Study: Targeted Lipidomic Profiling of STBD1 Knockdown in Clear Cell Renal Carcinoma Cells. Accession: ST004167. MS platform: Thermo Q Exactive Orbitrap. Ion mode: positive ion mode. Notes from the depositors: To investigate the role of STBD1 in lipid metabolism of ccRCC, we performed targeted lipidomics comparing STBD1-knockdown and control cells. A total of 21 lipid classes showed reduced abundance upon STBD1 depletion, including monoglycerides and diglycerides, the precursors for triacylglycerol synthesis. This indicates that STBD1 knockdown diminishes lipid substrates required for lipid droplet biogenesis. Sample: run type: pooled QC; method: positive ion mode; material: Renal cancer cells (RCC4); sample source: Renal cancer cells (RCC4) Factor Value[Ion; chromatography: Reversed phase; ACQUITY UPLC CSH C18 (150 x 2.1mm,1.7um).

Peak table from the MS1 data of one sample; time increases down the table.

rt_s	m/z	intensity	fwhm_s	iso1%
45	338.341	3.4e5	9	-
45	239.225	2.5e5	5	-
45	391.284	8.3e4	6	-
46	520.333	4.6e5	4	-
46	332.096	3.6e5	6	-
46	241.154	2.3e5	6	-
47	327.201	7.9e5	6	-
47	221.018	6.4e5	6	-
47	476.307	5.7e5	6	-
47	239.149	4.0e5	9	-
47	220.118	3.5e5	7	-
47	289.041	3.4e5	7	-
47	205.097	2.6e5	7	-
47	300.201	1.7e5	9	-
50	242.925	6.9e5	6	-
64	244.263	7.9e5	7	-
67	316.284	5.8e5	6	-
69	200.237	8.6e5	7	-
69	288.289	8.5e5	7	-
69	636.207	6.6e5	6	-
70	657.137	5.7e5	7	-
70	433.178	3.1e5	6	-
71	254.247	8.2e5	6	-
71	398.288	1.0e5	14	-
73	354.261	3.4e5	8	19
73	332.279	3.3e5	14	-
73	500.277	2.7e5	9	-
73	370.235	2.3e5	8	-
73	365.136	1.7e5	6	-
73	317.316	1.6e5	6	-
73	507.141	9.3e4	8	-
73	283.190	5.0e4	15	-
75	288.253	5.9e5	9	19
75	456.366	3.5e5	8	-
75	428.313	3.2e5	6	-
75	849.179	2.2e5	12	39
75	478.410	1.9e5	8	-
75	298.346	1.4e5	8	-
75	583.324	1.2e5	11	-
75	270.242	9.0e4	8	-
75	708.489	8.2e4	8	-
75	253.216	6.6e4	11	-
75	311.221	6.1e4	14	-
76	384.287	3.7e5	8	-
76	290.284	3.2e5	8	20
76	256.299	3.0e5	8	-
76	620.437	2.0e5	8	-
76	528.272	1.9e5	8	-
76	388.248	1.9e5	8	-
76	301.308	1.7e5	8	-
76	828.249	1.6e5	9	-
76	664.462	1.6e5	6	-
76	420.331	1.1e5	16	-
76	318.240	9.4e4	9	-
76	229.894	9.2e4	9	-
76	468.389	8.7e4	11	-
76	569.287	8.5e4	11	-
76	442.315	7.9e4	11	-
76	502.334	7.7e4	12	-
76	435.157	6.5e4	9	-
76	571.323	6.3e4	12	-
76	384.346	6.3e4	11	-
76	293.211	6.0e4	16	-
77	324.287	5.8e5	8	-
77	655.315	2.7e5	14	-
77	286.237	2.4e5	8	-
77	468.309	1.7e5	11	-
77	284.294	1.4e5	12	-
77	376.305	1.3e5	12	-
77	422.303	8.7e4	19	-
77	283.226	8.0e4	12	-
77	723.408	7.5e4	14	-
77	280.263	5.1e4	12	-
79	362.326	4.1e5	9	-
79	404.337	3.9e5	9	-
79	532.384	3.8e5	6	24
79	576.410	2.7e5	8	-
79	272.294	2.4e5	8	-
79	616.463	1.5e5	8	-
79	358.368	9.5e4	8	-
79	270.279	9.1e4	9	-
79	480.335	8.6e4	8	-
81	314.341	7.0e5	8	-
81	526.293	3.8e5	6	37
81	494.324	2.2e5	11	25
81	372.311	1.6e5	6	-
81	672.483	1.2e5	5	-
81	553.314	1.1e5	22	-
81	301.141	8.9e4	6	-
81	355.284	8.2e4	25	-
81	456.335	6.3e4	6	-
82	699.184	7.2e5	11	38
82	678.254	4.3e5	11	44
82	444.332	3.6e5	7	24
82	488.358	3.4e5	6	45
82	328.321	2.2e5	10	-
82	360.310	1.2e5	8	-
82	313.273	1.0e5	21	-
82	372.347	9.2e4	25	-
82	357.274	7.8e4	6	-
82	352.321	7.2e4	11	-
82	509.335	5.9e4	7	-
82	634.376	5.9e4	11	-
82	413.196	4.0e4	8	-
82	340.282	3.8e4	8	-
84	242.284	7.0e5	8	18
84	228.268	4.1e5	8	18
84	683.210	3.4e5	11	33
84	427.068	2.4e5	8	32
84	400.305	2.1e5	6	24
84	411.094	1.7e5	8	-
84	544.340	1.6e5	10	31
84	766.530	1.5e5	8	37
84	440.358	1.3e5	7	-
84	810.557	1.3e5	8	42
84	405.261	9.9e4	6	-
84	344.316	9.2e4	6	-
84	854.584	7.8e4	8	51
84	493.361	6.2e4	10	-
84	223.063	5.8e4	8	-
84	427.305	5.7e4	7	-
84	648.389	5.1e4	10	-
84	522.321	4.9e4	6	-
84	330.300	4.6e4	6	-
84	711.407	3.8e4	10	-
84	485.388	3.8e4	7	-
85	502.293	4.1e5	8	23
85	564.296	2.2e5	8	32
85	554.288	2.1e5	8	38
85	547.269	1.9e5	8	38
85	520.340	1.8e5	11	29
85	718.531	1.7e5	10	37
85	356.279	1.2e5	6	22
85	762.557	1.1e5	10	45
85	360.347	8.9e4	8	-
85	585.225	8.7e4	13	-
85	592.327	8.0e4	8	-
85	398.327	7.9e4	8	-
85	392.313	7.4e4	16	-
85	297.082	6.4e4	10	-
85	371.101	6.2e4	6	-
85	806.584	6.0e4	8	72
85	501.499	5.9e4	8	-
85	374.326	5.3e4	10	-
85	411.251	3.9e4	15	-
85	573.409	3.6e4	6	-
87	316.321	3.2e5	10	17
87	674.505	1.8e5	10	40
87	891.226	1.7e5	13	53
87	722.505	1.5e5	8	44
87	870.297	1.4e5	15	55
87	442.389	1.1e5	10	30
87	227.127	6.4e4	10	-
87	335.279	4.0e4	6	-
87	370.332	3.8e4	15	-
89	398.363	5.0e5	10	24
89	390.336	3.1e5	8	32
89	530.288	2.9e5	8	35
89	339.208	2.4e5	8	21
89	630.479	2.3e5	8	47
89	678.479	1.5e5	10	36
89	528.309	1.4e5	8	25
89	440.329	1.1e5	8	-
89	875.252	1.1e5	11	59
89	339.289	9.4e4	16	24
89	570.356	8.9e4	10	44
89	425.214	7.6e4	8	-
89	394.329	7.4e4	11	-
89	383.070	5.1e4	6	-
89	478.293	5.1e4	10	-
89	1083.268	5.0e4	11	64
89	441.189	4.7e4	8	-
89	529.382	4.2e4	11	-
89	536.390	3.8e4	10	-
89	492.866	3.7e4	13	-
89	346.295	3.6e4	7	-
90	284.295	7.0e5	8	21
90	586.453	2.6e5	8	30
90	634.453	2.0e5	10	36
90	302.269	7.7e4	10	-
90	420.345	7.5e4	8	27
90	324.251	6.6e4	8	-
90	298.274	6.4e4	19	-
90	395.277	5.9e4	18	-
90	514.377	4.9e4	16	-
90	507.369	4.6e4	11	75
90	336.230	4.2e4	13	-
90	1067.294	3.8e4	11	-
92	300.290	8.5e5	10	22
92	482.324	2.5e5	10	22
92	542.427	2.4e5	10	30
92	590.427	1.9e5	11	38
92	320.256	9.5e4	10	-
92	470.351	8.8e4	10	34
92	258.243	7.8e4	8	-
92	448.337	6.5e4	16	74
92	485.356	5.1e4	15	65
92	1062.340	4.7e4	11	67
94	256.263	4.3e5	15	17
94	498.400	2.4e5	10	28
